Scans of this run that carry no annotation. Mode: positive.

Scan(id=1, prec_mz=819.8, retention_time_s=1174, msms={
    249.0: 27,
    369.4: 24,
    418.6: 47,
    445.9: 25,
    461.8: 21,
    541.1: 29,
    614.9: 26,
    623.0: 56,
    623.8: 34,
    635.8: 22,
    638.1: 25,
    639.0: 16,
    652.9: 24,
    657.0: 12,
    690.9: 49,
    712.0: 36,
    737.0: 14,
    756.0: 23,
    795.9: 42,
    797.4: 100,
    802.0: 53,
    819.4: 52
})

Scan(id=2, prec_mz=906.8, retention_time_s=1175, msms={
    266.8: 5,
    284.6: 10,
    324.9: 8,
    340.6: 12,
    343.1: 5,
    354.7: 44,
    358.3: 44,
    359.4: 4,
    372.4: 11,
    386.5: 16,
    419.2: 5,
    428.8: 100,
    429.8: 27,
    460.1: 8,
    488.6: 11,
    546.5: 5,
    726.9: 5,
    860.1: 8,
    871.4: 4
})

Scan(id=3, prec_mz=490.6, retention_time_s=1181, msms={
    248.5: 5,
    266.6: 39,
    330.6: 5,
    333.0: 4,
    362.3: 6,
    378.6: 100,
    387.0: 4,
    408.4: 5,
    410.1: 18,
    439.9: 4
})

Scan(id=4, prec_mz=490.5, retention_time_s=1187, msms={
    193.5: 6,
    248.5: 13,
    266.0: 19,
    266.7: 100,
    280.5: 11,
    295.7: 7,
    296.5: 5,
    350.7: 6,
    377.7: 13,
    378.7: 92,
    379.8: 6,
    386.8: 12,
    392.9: 6,
    394.0: 5,
    396.1: 8,
    403.9: 17,
    409.0: 26,
    409.9: 16,
    426.6: 15,
    433.9: 8,
    439.7: 9,
    490.5: 14
})

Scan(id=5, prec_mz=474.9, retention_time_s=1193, msms={
    316.9: 20,
    333.6: 9,
    334.6: 88,
    348.0: 13,
    348.7: 26,
    350.6: 6,
    351.6: 31,
    352.4: 100,
    362.8: 61,
    365.0: 15,
    366.2: 73,
    366.9: 6,
    370.0: 7,
    375.1: 6,
    375.9: 6,
    378.1: 6,
    379.4: 21,
    380.3: 95,
    394.3: 57,
    418.5: 9,
    426.0: 6,
    474.9: 26
})

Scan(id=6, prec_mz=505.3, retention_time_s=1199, msms={
    223.6: 42,
    252.9: 15,
    260.7: 23,
    280.8: 9,
    308.7: 5,
    364.2: 16,
    392.8: 10,
    408.7: 38,
    409.5: 20,
    413.9: 11,
    424.6: 9,
    426.5: 100,
    438.2: 33,
    462.7: 39,
    468.7: 25,
    474.1: 13,
    478.1: 41,
    496.2: 29,
    497.4: 32
})

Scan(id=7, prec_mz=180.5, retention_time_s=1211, msms={
    95.7: 15,
    122.8: 18,
    134.7: 9,
    150.5: 9,
    162.0: 8,
    162.9: 100,
    165.8: 4,
    180.8: 18
})

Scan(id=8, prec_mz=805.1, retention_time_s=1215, msms={
    412.9: 100,
    414.0: 90,
    689.9: 9,
    730.9: 10,
    751.1: 7,
    758.4: 6,
    790.6: 10,
    805.2: 8
})

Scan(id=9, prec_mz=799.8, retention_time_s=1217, msms={
    381.6: 34,
    487.7: 54,
    492.0: 81,
    522.5: 25,
    582.3: 39,
    668.5: 61,
    708.1: 52,
    720.0: 14,
    737.9: 48,
    752.8: 11,
    762.7: 45,
    766.9: 100,
    771.9: 26,
    773.0: 11,
    789.7: 18,
    799.9: 12
})

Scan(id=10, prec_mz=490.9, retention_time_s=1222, msms={
    230.5: 7,
    248.6: 8,
    266.6: 43,
    284.4: 5,
    295.1: 6,
    296.1: 5,
    298.3: 11,
    350.1: 6,
    377.5: 11,
    378.7: 100,
    386.6: 5,
    390.4: 6,
    394.9: 6,
    410.4: 11,
    411.3: 16,
    425.1: 6,
    425.9: 6,
    430.7: 6,
    459.3: 8,
    465.9: 10,
    483.0: 7,
    491.0: 8
})

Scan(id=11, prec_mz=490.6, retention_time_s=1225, msms={
    249.0: 6,
    266.0: 9,
    266.7: 76,
    280.2: 8,
    297.5: 5,
    298.5: 8,
    350.3: 8,
    361.1: 5,
    369.3: 7,
    378.1: 19,
    378.8: 100,
    395.3: 6,
    400.4: 6,
    401.8: 5,
    403.6: 5,
    410.2: 16,
    410.9: 5,
    418.6: 9,
    425.8: 21,
    443.0: 8,
    480.4: 8,
    490.4: 15
})

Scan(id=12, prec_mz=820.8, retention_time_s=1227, msms={
    286.5: 23,
    293.0: 31,
    321.6: 47,
    365.9: 51,
    375.8: 46,
    446.8: 100,
    462.0: 55,
    564.2: 27,
    580.6: 51,
    602.8: 21,
    606.7: 30,
    669.8: 22,
    679.6: 46,
    690.2: 42,
    702.7: 70,
    703.9: 31,
    731.4: 37,
    748.0: 66,
    765.0: 25,
    773.8: 75,
    797.1: 72,
    811.1: 45
})

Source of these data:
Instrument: LCQ Advantage
Treatment: untreated
Run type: medium control
Dataset: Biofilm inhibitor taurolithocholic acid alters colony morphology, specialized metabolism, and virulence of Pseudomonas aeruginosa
